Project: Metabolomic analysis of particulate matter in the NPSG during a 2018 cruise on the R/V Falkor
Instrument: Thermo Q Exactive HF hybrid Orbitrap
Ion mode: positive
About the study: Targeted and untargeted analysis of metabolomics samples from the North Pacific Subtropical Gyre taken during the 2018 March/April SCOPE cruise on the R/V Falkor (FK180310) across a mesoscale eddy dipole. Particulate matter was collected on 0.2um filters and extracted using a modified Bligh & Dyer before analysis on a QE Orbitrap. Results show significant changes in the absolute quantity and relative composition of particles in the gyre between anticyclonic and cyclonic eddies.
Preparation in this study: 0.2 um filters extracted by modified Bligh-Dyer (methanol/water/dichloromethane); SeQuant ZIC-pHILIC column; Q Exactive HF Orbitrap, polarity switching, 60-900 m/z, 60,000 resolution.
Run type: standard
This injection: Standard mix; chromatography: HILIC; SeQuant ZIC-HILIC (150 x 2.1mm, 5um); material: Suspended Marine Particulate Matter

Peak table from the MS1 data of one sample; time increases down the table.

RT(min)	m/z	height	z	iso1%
16.38	496.918	4.0e4	-	-
16.38	269.175	2.9e4	-	-
16.38	119.126	2.8e4	-	-
16.39	222.149	3.0e4	-	-
16.41	146.081	3.9e4	-	-
16.41	100.040	3.8e4	-	-
16.41	285.030	3.7e4	-	-
16.41	122.969	3.5e4	-	-
16.41	273.133	3.3e4	-	-
16.41	131.082	3.3e4	-	-
16.41	145.934	2.9e4	-	-
16.42	83.086	3.3e4	-	-
16.42	64.016	3.2e4	-	-
16.44	647.884	4.1e4	-	-
16.44	113.096	4.0e4	-	-
16.44	171.138	3.8e4	-	-
16.44	147.117	3.3e4	-	-
16.44	198.040	3.1e4	-	-
16.44	128.082	3.0e4	-	-
16.44	341.196	2.8e4	-	-
16.45	103.051	5.3e4	-	-
16.45	100.087	4.2e4	-	-
16.45	227.268	3.0e4	-	-
16.47	269.035	1.1e5	-	-
16.47	136.076	4.0e4	-	-
16.47	229.107	3.2e4	-	-
16.47	202.180	3.0e4	-	-
16.47	294.191	2.8e4	-	-
16.47	151.097	2.6e4	-	-
16.48	320.170	3.6e4	-	-
16.48	191.957	3.3e4	-	-
16.48	228.123	3.1e4	-	-
16.48	311.185	3.1e4	-	-
16.48	302.160	3.0e4	-	-
16.48	302.196	2.8e4	-	-
16.48	126.091	2.6e4	-	-
16.50	83.050	3.5e4	-	-
16.50	183.036	2.9e4	-	-
16.50	123.394	2.8e4	-	-
16.51	118.986	3.3e4	-	-
16.51	117.989	3.2e4	-	-
16.53	72.045	3.3e4	-	-
16.53	151.123	3.2e4	-	-
16.56	139.988	3.0e4	-	-
16.56	364.196	2.7e4	-	-
16.59	278.212	3.2e4	-	-
16.61	246.134	3.0e4	-	-
16.62	136.087	3.6e4	-	-
16.62	171.959	3.0e4	-	-
16.62	167.143	3.0e4	-	-
16.62	108.081	2.6e4	-	-
16.64	143.154	3.2e4	-	-
16.65	167.154	6.7e4	-	-
16.65	168.102	3.5e4	-	-
16.65	353.981	3.4e4	-	-
16.65	131.082	3.2e4	-	-
16.65	102.055	3.0e4	-	-
16.65	122.547	2.9e4	-	-
16.68	222.149	3.6e4	-	-
16.68	128.107	3.5e4	-	-
16.68	114.055	3.1e4	-	-
16.68	320.170	3.0e4	-	-
16.68	290.196	2.8e4	-	-
16.68	107.050	2.6e4	-	-
16.68	99.092	2.6e4	-	-
16.70	84.045	4.2e4	-	-
16.70	253.180	3.3e4	-	-
16.70	184.105	2.9e4	-	-
16.71	72.045	3.0e4	-	-
16.71	136.996	2.8e4	-	-
16.73	284.295	4.7e4	-	-
16.73	173.117	3.3e4	-	-
16.73	603.894	2.8e4	-	-
16.74	95.050	9.5e4	-	-
16.74	196.961	3.9e4	-	-
16.74	71.030	3.5e4	-	-
16.74	147.117	3.5e4	-	-
16.74	73.065	3.4e4	-	-
16.74	145.028	2.8e4	-	-
16.76	216.005	1.2e5	-	-
16.76	144.031	2.8e4	-	-
16.76	132.066	2.6e4	-	-
16.77	177.091	4.1e4	-	-
16.77	649.883	3.1e4	-	-
16.79	105.066	3.6e4	-	-
16.80	251.128	3.5e4	-	-
16.80	500.949	3.3e4	-	-
16.82	137.984	3.4e4	-	-
16.82	168.102	3.4e4	-	-
16.82	266.160	3.2e4	-	-
16.82	171.959	3.0e4	-	-
16.83	279.001	3.3e4	-	-
16.83	398.968	3.2e4	-	-
16.83	143.154	2.8e4	-	-
16.83	108.081	2.7e4	-	-
16.85	249.185	4.2e4	-	-
16.85	153.127	3.5e4	-	-
16.87	285.170	3.8e4	-	-
16.87	163.033	3.5e4	-	-
16.87	106.038	2.8e4	-	-
16.88	85.077	1.2e5	-	-
16.88	112.087	4.0e4	-	-
16.88	126.103	4.0e4	-	-
16.88	100.040	3.3e4	-	-
16.88	234.185	3.1e4	-	-
16.88	135.067	3.0e4	-	-
16.88	142.035	2.8e4	-	-
16.88	542.940	2.6e4	-	-
16.90	647.883	3.5e4	-	-
16.91	212.212	4.9e4	-	-
16.91	297.049	3.5e4	-	-
16.91	320.170	3.3e4	-	-
16.91	177.091	3.0e4	-	-
16.91	243.207	2.9e4	-	-
16.91	183.034	2.8e4	-	-
16.93	95.546	4.0e4	-	-
16.94	273.133	3.1e4	-	-
16.94	648.886	2.9e4	-	-
16.96	121.065	4.2e4	-	-
16.96	285.030	3.4e4	-	-
16.96	143.081	2.6e4	-	-
16.97	98.978	5.4e4	-	-
16.97	228.123	3.4e4	-	-
16.97	220.118	3.2e4	-	-
16.97	243.016	2.8e4	-	-
16.99	241.107	4.0e4	-	-
16.99	152.107	3.5e4	-	-
16.99	225.148	3.3e4	-	-
16.99	294.191	3.2e4	-	-
16.99	398.968	2.9e4	-	-
16.99	151.097	2.8e4	-	-
16.99	131.082	2.8e4	-	-
16.99	382.243	2.8e4	-	-
17.00	137.056	3.9e4	-	-
17.02	168.102	4.1e4	-	-
17.02	163.033	3.6e4	-	-
17.02	139.087	3.2e4	-	-
17.02	340.348	3.2e4	-	-
17.02	499.951	3.0e4	-	-
17.03	140.082	5.4e4	-	-
17.03	222.149	3.4e4	-	-
17.06	649.882	3.1e4	-	-
17.06	114.055	2.9e4	-	-
17.06	328.978	2.8e4	-	-
17.06	98.097	2.8e4	-	-
17.06	167.143	2.6e4	-	-
17.08	99.041	4.7e4	-	-
17.08	163.112	4.4e4	-	-
17.08	138.066	4.0e4	-	-
17.08	142.035	3.4e4	-	-
17.08	222.170	3.3e4	-	-
17.08	191.107	3.3e4	-	-
17.08	258.134	3.0e4	-	-
17.08	500.949	2.9e4	-	-
17.08	96.089	2.7e4	-	-
17.09	112.084	3.1e4	-	-
17.11	245.139	3.2e4	-	-
17.11	145.934	2.8e4	-	-
17.11	227.267	2.6e4	-	-
17.12	167.071	4.7e4	-	-
17.12	173.117	4.1e4	-	-
17.12	143.154	3.5e4	-	-
17.12	267.977	2.9e4	-	-
17.12	143.040	2.7e4	-	-
17.14	225.148	3.1e4	-	-
17.14	202.180	3.1e4	-	-
17.14	102.029	3.1e4	-	-
17.14	118.986	3.1e4	-	-
17.14	85.051	2.8e4	-	-
17.16	146.081	3.7e4	-	-
17.16	83.050	3.3e4	-	-
17.16	523.895	3.1e4	-	-
17.16	157.122	3.0e4	-	-
17.16	352.196	2.6e4	-	-
17.17	239.164	3.4e4	-	-
17.17	210.112	3.0e4	-	-
17.17	106.038	2.7e4	-	-
17.19	153.127	3.5e4	-	-
17.19	279.001	3.2e4	-	-
17.19	243.016	2.9e4	-	-
17.20	139.988	4.0e4	-	-
17.20	246.134	2.7e4	-	-
17.22	95.050	9.5e4	-	-
17.22	198.040	3.0e4	-	-
17.22	152.057	2.6e4	-	-
17.23	228.123	3.4e4	-	-
17.23	83.086	3.1e4	-	-
17.23	382.243	2.8e4	-	-
17.25	149.133	3.2e4	-	-
17.26	117.066	1.1e5	-	-
17.26	73.077	1.0e5	-	-
17.26	126.103	6.5e4	-	-
17.26	128.082	6.5e4	-	-
17.26	131.082	5.3e4	-	-
17.26	114.066	4.5e4	-	-
17.26	129.066	4.2e4	-	-
17.26	100.040	4.2e4	-	-
17.26	117.102	4.1e4	-	-
17.26	114.055	3.6e4	-	-
17.26	137.132	3.3e4	-	-
